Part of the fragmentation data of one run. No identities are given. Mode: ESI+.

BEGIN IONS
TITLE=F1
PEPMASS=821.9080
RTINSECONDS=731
173.1538 1
226.9489 1
231.1958 1
753.0087 1
819.0551 2
819.2986 1
821.9048 100
END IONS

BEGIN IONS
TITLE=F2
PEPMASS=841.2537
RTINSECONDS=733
115.1104 1
173.1542 1
243.1753 1
821.5751 2
821.9073 6
822.2385 1
822.5663 2
822.9187 1
841.2538 100
END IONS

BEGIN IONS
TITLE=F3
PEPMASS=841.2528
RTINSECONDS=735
173.1540 2
226.9497 1
272.1950 1
821.5732 4
821.9083 4
822.2411 3
822.5738 2
841.2527 100
END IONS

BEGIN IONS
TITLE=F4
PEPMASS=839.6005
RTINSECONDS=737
173.1527 49
226.9537 29
821.5711 46
821.9085 100
822.2384 72
822.5660 18
822.9173 20
823.2502 29
836.4747 21
END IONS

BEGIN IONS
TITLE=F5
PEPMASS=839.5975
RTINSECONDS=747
173.1510 43
214.1555 26
231.1938 25
255.1250 29
487.3174 24
821.5778 63
821.9072 100
822.2513 24
822.5778 44
836.8715 26
837.0763 35
END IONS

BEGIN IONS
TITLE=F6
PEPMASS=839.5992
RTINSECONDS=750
173.1542 38
185.1340 38
226.9524 55
231.1919 32
819.3050 26
821.5748 100
821.9065 80
822.2422 70
822.5845 39
822.9209 33
836.5339 39
836.8905 30
837.3968 25
837.5451 33
END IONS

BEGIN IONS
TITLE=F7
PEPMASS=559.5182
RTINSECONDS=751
158.9644 5
283.1119 4
557.4075 6
557.4453 7
557.4863 7
559.5170 100
END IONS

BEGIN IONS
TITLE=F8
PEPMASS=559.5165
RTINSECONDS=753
121.0660 5
123.0402 10
158.9636 10
181.0795 5
217.1055 10
237.1069 6
557.3769 6
557.4904 7
559.5166 100
END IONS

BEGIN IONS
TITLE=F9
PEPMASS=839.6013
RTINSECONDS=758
173.1538 21
193.0811 23
214.1582 18
243.1765 21
821.5671 90
821.9046 100
822.2452 64
822.5730 25
822.6810 18
836.5400 23
837.0727 18
837.3947 24
837.5984 31
END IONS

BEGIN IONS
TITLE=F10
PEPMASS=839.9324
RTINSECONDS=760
214.1547 31
821.5695 86
821.9097 84
822.2407 100
822.5692 28
836.5363 34
836.8709 28
END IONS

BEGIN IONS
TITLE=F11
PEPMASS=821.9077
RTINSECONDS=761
115.1116 1
173.1516 1
226.9506 1
243.1707 1
715.4874 1
818.3513 1
819.5488 1
819.8125 1
820.0535 1
821.9050 100
END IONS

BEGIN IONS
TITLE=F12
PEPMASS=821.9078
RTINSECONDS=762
173.1540 1
197.0765 1
237.1423 1
819.3055 1
819.5648 1
819.8051 1
821.9067 100
END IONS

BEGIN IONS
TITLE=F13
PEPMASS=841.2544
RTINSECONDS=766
115.1102 1
123.0401 1
173.1508 1
214.1539 1
821.5656 3
821.9057 4
822.2347 2
822.5748 2
822.9070 1
836.0084 1
838.9589 1
839.4659 1
839.6196 1
841.2526 100
END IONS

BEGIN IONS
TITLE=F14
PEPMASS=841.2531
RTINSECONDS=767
115.1129 1
173.1539 1
214.1540 1
231.1960 1
821.5645 2
821.9064 4
822.2433 2
822.5679 2
822.9088 1
838.1171 1
841.2542 100
END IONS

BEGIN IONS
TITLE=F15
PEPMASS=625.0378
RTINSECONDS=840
331.9536 1
393.9695 2
413.9789 1
415.9726 2
455.9861 2
475.9925 2
477.9893 5
540.0060 12
541.0085 2
558.0165 3
622.0288 100
623.0317 17
END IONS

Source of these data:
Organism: Homo sapiens
MS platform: maXis
Study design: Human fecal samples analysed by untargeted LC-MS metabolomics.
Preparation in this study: C18 reversed-phase UPLC coupled to Bruker Daltonics maXis Impact QTOF mass spectrometer.
Material: feces
Method: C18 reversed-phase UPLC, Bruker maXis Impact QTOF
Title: ONR - Human- QTOF
